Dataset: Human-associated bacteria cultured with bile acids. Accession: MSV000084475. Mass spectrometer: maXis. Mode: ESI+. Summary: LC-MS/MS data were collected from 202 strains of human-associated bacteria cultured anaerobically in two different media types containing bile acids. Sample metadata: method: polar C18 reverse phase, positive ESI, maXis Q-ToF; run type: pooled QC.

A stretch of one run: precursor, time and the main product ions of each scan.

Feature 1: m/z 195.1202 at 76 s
98.0605; 0.124
103.9826; 0.068
107.0483; 0.520
122.0828; 0.077
124.1131; 0.099
134.0574; 0.084
135.0437; 1.000
136.0513; 0.119
152.0636; 0.069
158.9733; 0.053
163.0328; 0.073
168.9235; 0.071
169.1320; 0.082
170.9689; 0.122
174.9690; 0.069
180.0631; 0.064
192.8853; 0.086

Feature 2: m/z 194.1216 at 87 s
81.0341; 0.073
88.9549; 0.113
107.0485; 0.344
116.9318; 0.059
118.9684; 0.053
131.9241; 0.077
135.0441; 1.000
136.0441; 0.157
140.0461; 0.073
141.1418; 0.079
164.9799; 0.055
167.1487; 0.051
167.9134; 0.071
167.9520; 0.069
183.9508; 0.066
186.9346; 0.084
192.0995; 0.088

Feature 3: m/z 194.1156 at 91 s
79.0559; 0.090
84.9577; 0.048
90.9456; 0.091
98.0646; 0.064
107.0505; 0.391
118.9178; 0.056
120.9543; 0.050
124.1082; 0.052
135.0431; 1.000
136.0463; 0.119
141.9724; 0.030
148.9149; 0.032
152.9318; 0.042
156.9637; 0.041
169.0092; 0.035
178.0241; 0.043

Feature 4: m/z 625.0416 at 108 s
393.9694; 0.029
415.9703; 0.023
455.9880; 0.027
475.9951; 0.020
477.9908; 0.042
540.0058; 0.131
558.0162; 0.040
622.0291; 1.000
623.0308; 0.178

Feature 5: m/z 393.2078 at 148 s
86.0967; 0.093
98.9864; 0.113
133.0179; 0.100
139.1344; 0.077
164.9439; 0.108
193.0983; 0.080
212.1024; 0.131
252.8830; 0.136
275.8920; 0.098
284.8740; 0.129
296.9167; 0.085
304.8977; 0.085
310.9951; 0.085
313.0792; 0.123
322.9175; 0.082
324.1126; 0.087
334.1977; 0.080
393.2106; 1.000

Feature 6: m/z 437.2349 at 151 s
118.9928; 0.069
129.1030; 0.101
244.1315; 0.073
251.1390; 0.073
253.8824; 0.097
258.0611; 0.145
258.9365; 0.077
273.1009; 0.125
278.9747; 0.166
294.8755; 0.077
298.9048; 0.079
299.9669; 0.099
323.2193; 0.111
354.4395; 0.129
366.1685; 0.103
391.9461; 0.095
422.3888; 0.101
437.2378; 1.000

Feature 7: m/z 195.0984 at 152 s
84.9587; 0.097
89.0618; 0.053
98.0595; 0.049
107.0493; 0.396
109.0244; 0.056
115.9384; 0.049
117.0688; 0.054
120.9458; 0.057
124.1102; 0.076
135.0448; 1.000
136.0456; 0.110
137.0249; 0.064
154.0748; 0.077
166.0849; 0.064
174.9722; 0.095
176.0702; 0.057
187.9915; 0.056

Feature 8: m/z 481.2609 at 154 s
129.0721; 0.086
129.0992; 0.115
134.0456; 0.078
140.0703; 0.073
162.9196; 0.076
185.0488; 0.075
212.9419; 0.073
214.9167; 0.100
278.9636; 0.064
289.1089; 0.076
298.1569; 0.073
305.0378; 0.084
316.8878; 0.124
332.7212; 0.124
340.0020; 0.075
353.8676; 0.076
371.7592; 0.071
481.2618; 1.000

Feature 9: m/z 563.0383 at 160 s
108.0464; 0.081
124.0869; 0.122
156.0098; 0.213
204.0433; 0.207
271.0294; 0.065
279.0915; 0.335
280.0982; 0.118
293.0154; 1.000
294.0157; 0.106
295.0074; 0.189
311.0247; 0.074
326.9941; 0.200
345.0003; 0.260
346.0014; 0.060
346.9960; 0.059
363.0084; 0.391
364.0061; 0.086
365.0076; 0.076

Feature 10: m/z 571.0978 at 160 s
204.0447; 0.026
279.0904; 0.087
293.0128; 0.149
294.0136; 0.025
301.0730; 1.000
302.0744; 0.140
303.0696; 0.046
345.0007; 0.025
363.0107; 0.025

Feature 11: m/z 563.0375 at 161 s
124.0908; 0.123
156.0100; 0.286
157.0154; 0.141
204.0424; 0.432
279.0897; 0.382
283.1504; 0.096
293.0110; 1.000
294.0139; 0.241
295.0157; 0.141
308.9756; 0.151
312.9640; 0.104
326.9847; 0.327
328.9951; 0.104
344.9984; 0.217
363.0079; 0.389
364.0161; 0.121
365.0090; 0.092
521.9668; 0.098

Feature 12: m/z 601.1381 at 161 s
157.0966; 0.116
318.0366; 0.084
323.0543; 1.000
324.0712; 0.084
324.9585; 0.086
325.0516; 0.086
327.1335; 0.098
345.0062; 0.157
345.0438; 0.088
353.0606; 0.116
416.0277; 0.086
446.9675; 0.116
465.2777; 0.086
478.0403; 0.092
498.5360; 0.104
503.5653; 0.096
515.8876; 0.098
558.0431; 0.098

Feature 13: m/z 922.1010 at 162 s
120.0833; 0.131
127.0835; 0.101
171.0777; 0.099
226.1241; 0.147
300.1172; 0.127
301.0734; 1.000
323.0572; 0.133
471.2089; 0.101
497.1708; 0.093
514.2686; 0.097
520.9004; 0.111
526.2660; 0.095
606.7931; 0.103
626.3406; 0.129
651.3629; 0.105
811.0309; 0.103
839.2483; 0.115
888.6142; 0.099

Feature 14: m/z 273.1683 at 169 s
76.9709; 0.089
84.9580; 0.124
88.0747; 0.089
92.0489; 0.313
97.9903; 0.082
102.9685; 0.078
108.0424; 0.291
150.9366; 0.091
156.0103; 0.261
176.9347; 0.076
178.9303; 0.130
182.0788; 0.115
191.0245; 0.085
196.9466; 0.085
215.0578; 0.098
227.9718; 0.074
230.0969; 0.078
273.1681; 1.000

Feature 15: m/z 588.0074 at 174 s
108.0427; 0.131
156.0102; 0.336
278.9915; 0.048
285.0191; 0.329
286.0266; 0.064
287.0156; 0.169
307.0038; 1.000
308.0030; 0.085
308.9936; 0.049
312.9944; 0.071
322.9639; 0.155
360.9929; 0.065
376.9935; 0.124
395.9512; 0.044
446.9506; 0.046
528.8922; 0.044
558.0164; 0.124
563.8449; 0.044

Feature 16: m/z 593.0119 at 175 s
92.0466; 0.102
156.0094; 0.265
202.1174; 0.130
238.9474; 0.102
287.0281; 0.102
307.0007; 1.000
322.9693; 0.114
323.3794; 0.116
325.0158; 0.100
328.9807; 0.258
330.9247; 0.126
340.9765; 0.100
358.9995; 0.206
376.9938; 0.311
407.4240; 0.100
460.4633; 0.107
504.9459; 0.104
560.9824; 0.100

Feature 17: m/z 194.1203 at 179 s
85.9484; 0.103
99.0655; 0.085
99.9265; 0.098
107.0486; 0.941
110.0600; 0.103
117.0334; 0.153
119.0193; 0.096
125.9371; 0.105
135.0126; 0.070
135.0430; 1.000
136.0459; 0.190
137.1062; 0.068
141.1401; 0.057
154.1210; 0.070
169.1342; 0.061
170.9651; 0.070
178.1346; 0.076
182.0356; 0.048

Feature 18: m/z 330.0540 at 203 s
84.9624; 1.000
93.0683; 0.432
96.9698; 0.527
123.0383; 0.459
173.0580; 0.622
195.0203; 0.784
199.8925; 0.527
227.0621; 0.432
228.9328; 0.500
230.0535; 0.676
245.0750; 0.473
245.1005; 0.622
246.1097; 0.432
253.0455; 0.986
279.8951; 0.608
295.0309; 0.648
311.0774; 0.676
328.0767; 0.514

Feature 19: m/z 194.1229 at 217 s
77.0386; 0.068
80.9882; 0.058
82.9337; 0.055
90.9767; 0.068
94.0528; 0.079
96.9339; 0.053
105.0024; 0.053
105.0716; 0.152
107.0487; 1.000
108.0520; 0.052
116.0012; 0.046
135.0461; 0.538
136.0498; 0.201
143.0039; 0.071
160.0469; 0.044
177.0191; 0.052
178.9484; 0.066
182.9280; 0.076

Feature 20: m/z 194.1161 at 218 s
76.9258; 0.063
78.9976; 0.069
84.9581; 0.116
98.9864; 0.058
103.0550; 0.044
105.0710; 0.043
107.0484; 1.000
108.0540; 0.133
109.0699; 0.073
111.9448; 0.054
118.9270; 0.067
135.0449; 0.842
136.9282; 0.048
137.0406; 0.055
139.0500; 0.058
157.1021; 0.044
177.0135; 0.047
194.1179; 0.056

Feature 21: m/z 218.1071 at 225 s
91.0535; 0.112
105.0712; 0.161
127.0196; 0.102
128.9470; 0.172
134.9375; 0.197
137.9975; 0.119
141.0629; 0.172
160.9256; 0.133
175.1051; 0.137
202.0771; 0.811
203.0837; 1.000
204.0833; 0.221
215.0838; 0.397
216.0954; 0.358
218.1092; 0.821

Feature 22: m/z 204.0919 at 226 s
84.9599; 0.191
107.0712; 0.063
114.9592; 0.070
118.9647; 0.083
119.0026; 0.076
129.0621; 0.079
133.9967; 0.126
145.0664; 0.081
148.8927; 0.061
158.0723; 0.117
166.9107; 0.135
176.0559; 0.076
178.0716; 0.173
190.0798; 0.434
191.0897; 0.072
192.0906; 0.061
202.0773; 1.000
204.0891; 0.492

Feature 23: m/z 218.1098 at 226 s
115.0051; 0.083
129.0005; 0.102
135.9610; 0.109
150.0014; 0.092
155.0759; 0.124
160.9508; 0.107
162.9217; 0.119
174.0751; 0.085
177.1149; 0.080
190.0538; 0.095
190.0763; 0.141
202.0797; 0.345
203.0838; 0.529
203.1267; 0.080
204.0865; 0.228
215.0841; 0.286
216.0836; 0.284
218.1071; 1.000

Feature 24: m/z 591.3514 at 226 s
90.9759; 0.064
117.0680; 0.143
155.0836; 0.054
227.2808; 0.048
227.9302; 0.046
233.1326; 0.200
234.1333; 0.054
235.1145; 0.045
278.1906; 1.000
279.1958; 0.433
318.8963; 0.050
394.9651; 0.050
418.2143; 0.058
433.7016; 0.046
437.7278; 0.061
465.7408; 0.043
494.8049; 0.045
534.0807; 0.055

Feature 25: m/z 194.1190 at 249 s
105.0686; 0.037
107.0471; 0.469
107.0839; 0.043
108.0523; 0.045
112.9902; 0.038
118.0326; 0.053
120.0809; 0.036
129.0318; 0.062
133.9671; 0.035
135.0434; 1.000
136.0475; 0.171
150.9119; 0.058
152.9528; 0.035
165.0910; 0.044
174.9264; 0.047
176.8935; 0.047
190.9333; 0.039
194.1197; 0.081

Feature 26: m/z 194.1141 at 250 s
96.0529; 0.062
97.9922; 0.089
98.9906; 0.054
107.0489; 0.833
108.0561; 0.136
110.9542; 0.055
119.0545; 0.055
124.9903; 0.059
135.0424; 1.000
136.0471; 0.052
137.0923; 0.041
142.0136; 0.054
146.0120; 0.040
150.1037; 0.063
155.9951; 0.054
165.0844; 0.073
174.9512; 0.055
175.1499; 0.076

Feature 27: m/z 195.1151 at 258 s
77.0310; 0.062
90.0459; 0.035
107.0479; 0.666
108.0515; 0.044
135.0439; 1.000
136.0441; 0.117
154.0688; 0.058
163.1110; 0.076
188.9281; 0.072
195.1177; 0.065

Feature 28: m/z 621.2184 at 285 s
274.9313; 0.027
322.1047; 1.000
323.1067; 0.186
329.9585; 0.029
331.9550; 0.071
351.9538; 0.037
393.9723; 0.105
395.9683; 0.026
413.9811; 0.047
415.9706; 0.069
455.9851; 0.069
475.9948; 0.144
476.9937; 0.026
477.9906; 0.189
478.9947; 0.031
540.0057; 0.488
541.0076; 0.042
558.0165; 0.173

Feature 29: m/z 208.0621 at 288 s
82.9437; 0.340
84.9598; 0.814
93.0679; 0.567
97.9961; 0.567
102.9732; 0.464
116.9956; 0.402
118.1143; 0.289
125.0084; 0.454
140.9630; 0.546
149.0632; 0.351
179.0481; 0.392
183.1451; 0.330
184.1131; 1.000
186.9258; 0.299
196.1162; 0.381
200.9880; 0.330
204.0618; 0.340

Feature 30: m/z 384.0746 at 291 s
98.9826; 0.114
188.9208; 0.114
256.0635; 0.163
268.0941; 0.427
269.0929; 0.106
281.0696; 0.109
298.0775; 0.242
299.0666; 0.126
310.0849; 0.183
316.0880; 0.109
322.1019; 1.000
323.1089; 0.217
328.0936; 0.212
329.0865; 0.138
334.0995; 0.259
346.0979; 0.481
364.1181; 0.180
384.0757; 0.605

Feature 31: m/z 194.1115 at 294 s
79.0538; 0.067
84.9613; 0.138
86.9356; 0.073
98.0578; 0.084
98.9762; 0.092
107.0503; 0.473
108.0540; 0.063
109.0383; 0.071
113.9414; 0.057
135.0439; 1.000
136.0489; 0.189
149.9602; 0.067
152.0780; 0.075
185.0302; 0.071

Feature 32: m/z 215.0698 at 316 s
84.9581; 1.000
97.9962; 0.373
101.8554; 0.157
111.0102; 0.254
121.0182; 0.261
140.1425; 0.269
158.9343; 0.373
176.9401; 0.239
178.8940; 0.284
178.9342; 0.388
184.1040; 0.306
188.9291; 0.448
195.8413; 0.343
200.1089; 0.433
212.1030; 0.343
213.0676; 0.440

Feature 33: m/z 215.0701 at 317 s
84.9587; 0.322
84.9961; 0.439
97.9890; 0.144
103.0070; 1.000
108.0696; 0.227
109.1017; 0.170
121.0135; 0.151
122.0219; 0.151
131.9312; 0.133
153.1251; 0.136
154.0726; 0.189
158.9283; 0.170
177.0466; 0.208
184.1142; 0.224
195.0598; 0.227
204.0643; 0.375
212.1052; 0.526
213.1042; 0.273

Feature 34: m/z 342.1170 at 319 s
212.1058; 0.090
268.0970; 1.000
269.0999; 0.120
280.0699; 0.064
286.1028; 0.126
294.1015; 0.056
298.0786; 0.050
305.0879; 0.079
314.0888; 0.348
316.0851; 0.155
317.0900; 0.040
319.0986; 0.103
328.1012; 0.462
329.1075; 0.038
333.1138; 0.085
334.0995; 0.162
340.1303; 0.125
342.1162; 0.436

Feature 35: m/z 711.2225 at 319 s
316.0862; 0.026
336.1199; 0.146
337.1232; 0.044
346.0976; 0.022
388.0722; 0.048
398.0913; 0.725
399.0954; 0.147
400.0961; 0.026
416.1016; 1.000
417.1046; 0.217
418.1025; 0.039

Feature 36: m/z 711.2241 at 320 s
336.1208; 0.183
337.1230; 0.042
370.0565; 0.028
388.0720; 0.043
398.0923; 0.606
399.0935; 0.115
416.1020; 1.000
417.1038; 0.244
418.1053; 0.031
420.0946; 0.024
711.2194; 0.026

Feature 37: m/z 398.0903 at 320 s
240.0647; 0.269
258.0772; 0.436
259.0837; 0.191
268.0939; 0.563
276.0888; 0.246
280.0639; 0.451
294.0989; 0.288
298.0768; 0.613
316.0859; 1.000
328.0877; 0.272
334.0954; 0.931
335.1003; 0.417
336.1245; 0.648
337.1226; 0.334
370.0570; 0.271
388.0677; 0.376
389.0719; 0.196
398.0911; 0.696

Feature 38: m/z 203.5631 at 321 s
84.9981; 0.807
103.0096; 0.658
105.0430; 0.135
113.9622; 0.200
114.9810; 0.297
162.0045; 0.258
181.0377; 0.226
184.1133; 1.000
184.1639; 0.361

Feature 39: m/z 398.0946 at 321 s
240.0719; 0.288
258.0798; 0.168
268.0938; 0.443
276.0895; 0.215
280.0637; 0.333
286.1049; 0.130
292.0860; 0.124
294.0992; 0.166
298.0765; 0.483
299.0777; 0.158
316.0844; 0.801
334.0969; 1.000
336.1228; 0.285
337.1212; 0.094
347.0994; 0.077
370.0601; 0.199
388.0667; 0.084
398.0903; 0.370

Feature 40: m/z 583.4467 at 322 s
98.0019; 0.041
254.2476; 0.029
256.2682; 0.032
270.3161; 1.000
271.3207; 0.168
273.0984; 0.033
274.2737; 0.061
274.9099; 0.030
310.8786; 0.030
336.1201; 0.239
338.1244; 0.035
340.0723; 0.032
372.1074; 0.047
382.8590; 0.044
398.1018; 0.053
399.1023; 0.035
444.9211; 0.034
558.0094; 0.041

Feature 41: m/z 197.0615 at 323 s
84.9956; 0.414
98.0611; 0.374
106.9969; 0.404
107.0460; 0.404
112.9696; 0.364
113.1103; 0.455
135.0425; 0.465
142.9420; 0.263
154.0722; 1.000
154.1303; 0.354
156.0814; 0.414
157.0849; 0.414
169.1295; 0.657
177.0433; 0.414
181.0415; 0.404
184.1123; 0.465
190.0486; 0.434

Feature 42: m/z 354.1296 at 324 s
212.1069; 0.096
258.0800; 0.048
268.0966; 1.000
269.0989; 0.143
276.0899; 0.061
280.0635; 0.112
286.1079; 0.046
294.1023; 0.067
298.0739; 0.140
305.0801; 0.097
314.0861; 0.233
316.0846; 0.198
317.0917; 0.052
319.0972; 0.103
328.1004; 0.365
333.1115; 0.058
334.0958; 0.185
342.1186; 0.202

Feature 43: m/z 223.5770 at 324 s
84.9957; 0.161
101.9479; 0.175
141.0215; 0.171
158.9705; 0.120
162.0664; 0.189
168.0763; 0.143
172.0421; 0.175
184.1078; 0.115
212.1087; 1.000

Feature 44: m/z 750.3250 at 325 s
128.9538; 0.050
141.1027; 0.057
200.9458; 0.034
248.9109; 0.037
300.9048; 0.066
326.0142; 0.045
336.0400; 0.042
336.1200; 1.000
337.1286; 0.242
338.1270; 0.098
396.9279; 0.037
437.1920; 0.226
484.8369; 0.043
496.8702; 0.036
563.2407; 0.045
595.0019; 0.055
702.9563; 0.055
735.7867; 0.037

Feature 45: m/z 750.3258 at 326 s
336.1214; 1.000
337.1223; 0.158
338.1258; 0.044
437.1954; 0.134
438.1973; 0.051

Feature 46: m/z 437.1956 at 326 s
84.9582; 0.119
164.9121; 0.122
223.0893; 0.127
226.9454; 0.109
232.9178; 0.210
269.1291; 0.124
294.0301; 0.130
304.1255; 0.130
324.0673; 0.142
334.1037; 0.168
336.1212; 0.528
337.1281; 0.337
378.0940; 0.104
389.0783; 0.104
398.0982; 0.246
416.0981; 0.246
417.1072; 0.109
437.1893; 1.000

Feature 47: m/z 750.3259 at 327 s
336.1206; 1.000
337.1245; 0.174
338.1252; 0.024
437.1937; 0.191
438.1971; 0.087

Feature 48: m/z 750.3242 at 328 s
336.1209; 1.000
337.1251; 0.182
338.1235; 0.027
437.1918; 0.190
438.1966; 0.076
439.2021; 0.027

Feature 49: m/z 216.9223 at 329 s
84.9947; 0.299
97.0638; 0.271
103.0096; 0.402
112.9648; 0.336
115.0032; 0.336
133.9674; 0.841
134.9412; 0.252
144.0020; 0.262
158.9600; 0.346
160.1113; 0.505
176.9610; 0.299
182.0851; 0.252
184.1216; 0.327
189.1136; 0.411
195.0299; 0.318
212.1104; 1.000

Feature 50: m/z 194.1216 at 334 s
107.0486; 0.490
113.9352; 0.047
118.9475; 0.039
121.0285; 0.032
135.0442; 1.000
146.9957; 0.060
160.9237; 0.037
167.1498; 0.042
178.0238; 0.026

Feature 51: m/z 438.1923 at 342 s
124.0872; 0.508
128.9512; 1.000
160.9282; 0.672
192.9384; 0.410
197.9763; 0.541
200.8877; 0.508
213.2007; 0.574
224.0949; 0.574
249.9705; 0.443
252.8872; 0.492
286.9336; 0.607
303.1149; 0.607
315.1785; 0.738
325.2082; 0.590
336.8805; 0.672
398.1182; 0.508
433.3722; 0.820
435.2343; 0.508

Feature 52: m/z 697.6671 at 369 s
82.9450; 0.091
90.9773; 0.168
142.9595; 0.083
148.9509; 0.087
158.9694; 0.122
164.9231; 0.081
211.1460; 0.091
220.9360; 0.113
221.1202; 0.085
226.9495; 0.107
278.0373; 0.107
288.9179; 0.292
298.9121; 0.087
319.1935; 0.113
360.3228; 1.000
361.3227; 0.205
361.3957; 0.078
638.9851; 0.122

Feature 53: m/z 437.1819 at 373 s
122.0946; 0.553
140.9669; 0.625
168.9359; 1.000
180.0861; 0.661
191.0020; 0.714
203.1065; 0.839
203.1790; 0.697
207.1716; 0.571
228.1588; 0.464
246.8551; 0.482
252.8736; 1.000
322.1580; 0.625
324.8665; 0.714
330.9159; 0.393
402.3710; 0.768
403.3140; 0.482
435.1765; 0.607

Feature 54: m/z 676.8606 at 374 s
90.9772; 0.141
128.9537; 0.195
200.9526; 0.940
201.9575; 0.088
218.9678; 0.098
226.1261; 0.121
269.0006; 0.107
282.2855; 0.129
336.1231; 1.000
336.9250; 0.200
337.1278; 0.093
337.2371; 0.114
338.3436; 0.114
339.3392; 0.090
345.1685; 0.133
440.8167; 0.086
447.2742; 0.164
476.8573; 0.088

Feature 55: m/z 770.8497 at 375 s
90.9743; 0.106
158.9568; 0.111
200.9592; 0.152
226.9504; 0.511
304.9073; 0.111
318.8857; 0.142
362.9269; 0.099
363.9300; 0.091
420.8683; 0.091
437.1959; 1.000
438.1964; 0.301
439.8528; 0.132
440.9457; 0.091
444.8323; 0.086
498.8506; 0.091
594.1343; 0.109
604.4241; 0.091
658.8398; 0.124

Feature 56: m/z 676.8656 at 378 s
90.9754; 0.152
97.1000; 0.111
128.9528; 0.118
158.9652; 0.085
174.9501; 0.090
190.9388; 0.104
200.9550; 1.000
226.9476; 0.085
254.0771; 0.107
272.9147; 0.085
280.8846; 0.100
283.0255; 0.104
336.1228; 0.685
337.1301; 0.246
360.3195; 0.116
405.7390; 0.109
412.1151; 0.090
674.0459; 0.083

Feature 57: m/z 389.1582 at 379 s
90.9774; 0.093
91.0532; 0.091
96.9940; 0.084
97.0731; 0.074
182.8919; 0.074
184.8848; 0.109
194.9362; 0.081
211.0229; 0.225
227.0968; 0.056
247.0448; 1.000
248.0488; 0.065
269.0446; 0.200
287.0500; 0.081
302.8442; 0.046
307.0692; 0.060
323.0804; 0.118
324.0663; 0.053
372.2979; 0.086

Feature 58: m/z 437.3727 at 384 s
107.0870; 0.901
128.9522; 1.000
144.9245; 0.574
148.1243; 0.787
157.1032; 0.983
178.9808; 0.590
213.0547; 0.557
235.2292; 0.705
249.1064; 0.525
274.2165; 0.655
286.8458; 0.738
289.2117; 0.623
304.1192; 0.541
305.1074; 0.525
367.2996; 0.951
385.3151; 0.590
391.2296; 0.541
402.3378; 0.541

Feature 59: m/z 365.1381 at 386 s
90.9768; 1.000
131.0873; 0.059
135.0761; 0.053
142.1209; 0.065
158.9653; 0.391
184.8902; 0.158
185.8837; 0.045
217.0003; 0.050
241.1078; 0.068
243.1228; 0.057
278.8667; 0.042
322.0772; 0.041
347.1676; 0.044
363.2440; 0.063
365.1352; 0.051

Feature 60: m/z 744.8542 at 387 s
120.9646; 0.090
134.9997; 0.098
158.9611; 0.242
182.8904; 0.111
200.9551; 1.000
266.8739; 0.098
304.9098; 0.098
336.9260; 0.270
337.9237; 0.090
395.0495; 0.134
437.1955; 0.123
462.9279; 0.087
472.8462; 0.118
485.2335; 0.090
505.3658; 0.100
520.1720; 0.123
554.2661; 0.146
704.9915; 0.100

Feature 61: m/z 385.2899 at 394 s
113.0650; 0.083
135.0811; 0.103
207.0296; 0.079
225.0415; 0.181
225.1034; 0.072
281.0565; 0.055
287.0560; 0.085
299.0598; 0.234
383.2809; 0.052
385.2935; 1.000

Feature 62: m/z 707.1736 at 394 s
90.9793; 0.107
128.0646; 0.146
140.9597; 0.080
176.0628; 0.089
200.9530; 0.146
214.1051; 0.075
226.9456; 0.110
230.9762; 0.169
256.9599; 0.080
258.0314; 0.114
346.7983; 0.199
385.9048; 0.084
390.2587; 0.121
438.1417; 0.087
446.2287; 0.084
644.0376; 0.091
651.3843; 0.094
707.1663; 1.000

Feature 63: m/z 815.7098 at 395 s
90.9756; 0.117
146.9793; 0.060
184.0740; 1.000
185.0751; 0.164
200.2354; 0.056
200.9550; 0.356
214.9798; 0.076
226.9501; 0.135
320.8555; 0.056
336.8556; 0.096
336.9236; 0.090
378.9159; 0.069
404.9156; 0.099
405.8362; 0.067
475.2331; 0.064
478.9255; 0.094
582.8878; 0.082
604.3154; 0.067

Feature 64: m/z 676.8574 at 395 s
90.9757; 0.074
125.1300; 0.074
128.9545; 0.065
200.9534; 1.000
201.9525; 0.120
226.9497; 0.122
263.8669; 0.070
264.9258; 0.056
291.2275; 0.059
336.1190; 0.092
336.9264; 0.134
337.1261; 0.161
337.1744; 0.058
337.2388; 0.073
337.9272; 0.103
338.3427; 0.214
379.3187; 0.079
404.9125; 0.086

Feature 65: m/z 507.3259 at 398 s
80.0217; 0.098
109.0264; 0.124
121.0299; 0.091
128.9509; 0.262
155.0674; 0.098
184.8884; 0.233
212.2341; 0.109
229.1547; 0.093
240.2206; 0.122
277.1987; 0.091
281.2508; 0.119
356.1882; 0.098
390.2450; 0.199
437.1932; 0.166
443.0172; 0.109
445.7999; 0.124
505.2444; 0.098
507.3274; 1.000

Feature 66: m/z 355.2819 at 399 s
77.0054; 0.080
78.9835; 0.052
80.9464; 0.052
90.9764; 0.288
96.9973; 0.064
97.1000; 0.064
101.0423; 0.076
102.0378; 0.053
104.9589; 0.080
115.0562; 0.073
133.0690; 0.203
138.0674; 0.077
163.1477; 0.065
203.1483; 0.064
253.0600; 0.052
284.1952; 0.064
287.0551; 0.055
355.2802; 1.000

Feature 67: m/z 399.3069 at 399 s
128.9538; 0.077
159.1129; 0.052
184.0771; 0.082
212.2394; 0.099
223.1637; 0.060
237.1109; 0.035
245.0690; 0.037
296.2847; 0.050
331.1705; 0.053
333.1547; 0.037
338.1395; 0.069
357.1608; 0.132
360.2476; 0.045
397.2870; 0.035
399.3088; 1.000

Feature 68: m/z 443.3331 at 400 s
95.0890; 0.092
128.9539; 0.317
133.9849; 0.121
134.9981; 0.138
205.0102; 0.111
224.8799; 0.063
314.1783; 0.102
329.0568; 0.073
377.2425; 0.329
441.3099; 0.063
443.3365; 1.000

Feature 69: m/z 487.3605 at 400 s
128.9538; 0.318
158.9633; 0.135
178.9931; 0.073
200.1994; 0.198
226.9477; 0.078
228.2314; 0.422
250.1717; 0.094
255.2366; 0.094
283.2667; 0.373
284.2679; 0.073
311.2943; 0.165
402.1243; 0.073
429.3245; 0.084
484.2169; 0.071
484.4752; 0.427
485.4259; 0.076
485.4694; 0.143
487.3650; 1.000

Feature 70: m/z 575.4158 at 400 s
90.9744; 0.062
200.9550; 0.106
230.9298; 0.060
231.0955; 0.051
237.9076; 0.060
244.9817; 0.046
252.8792; 0.069
264.8612; 0.046
269.0786; 0.048
336.9265; 0.082
342.1423; 0.051
414.7662; 0.062
505.1774; 0.055
505.2679; 0.075
517.3958; 0.068
573.2526; 0.048
573.3687; 0.077
575.4158; 1.000

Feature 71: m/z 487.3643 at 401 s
88.0744; 0.069
122.0873; 0.067
200.1493; 0.100
218.9255; 0.089
228.2312; 0.193
242.9777; 0.100
256.2528; 0.111
283.2741; 0.069
284.2682; 0.184
311.2966; 0.147
312.2962; 0.076
387.2590; 0.085
439.2718; 0.117
451.2424; 0.078
471.3295; 0.139
484.4865; 0.148
485.4699; 0.074
487.3602; 1.000

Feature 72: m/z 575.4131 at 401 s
95.0100; 0.060
128.9489; 0.065
178.9733; 0.077
200.9501; 0.130
237.1666; 0.093
254.8926; 0.075
258.9579; 0.060
297.2374; 0.058
312.3289; 0.068
322.8174; 0.102
327.1978; 0.112
336.8268; 0.061
349.0699; 0.056
350.8918; 0.061
408.0007; 0.068
437.1986; 0.086
538.5425; 0.053
575.4074; 1.000

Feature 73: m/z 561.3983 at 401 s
90.9735; 0.528
203.1113; 0.639
216.9414; 0.639
219.2123; 0.514
226.8832; 0.750
230.2494; 0.514
242.9379; 0.472
283.2692; 0.570
288.1512; 0.611
288.9530; 1.000
296.2894; 0.681
361.1315; 0.653
377.2015; 0.792
392.2074; 0.459
413.2950; 0.597
475.1874; 0.472
521.1382; 0.514
558.4435; 0.472

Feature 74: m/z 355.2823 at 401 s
77.0089; 0.044
90.9746; 0.047
96.0784; 0.049
99.0823; 0.039
119.0538; 0.041
125.0455; 0.039
129.0713; 0.035
130.0750; 0.035
131.0492; 0.047
133.0693; 0.108
200.8607; 0.049
223.1802; 0.041
267.0452; 0.035
280.2743; 0.039
288.1523; 0.034
322.7271; 0.043
352.2885; 0.039
355.2804; 1.000
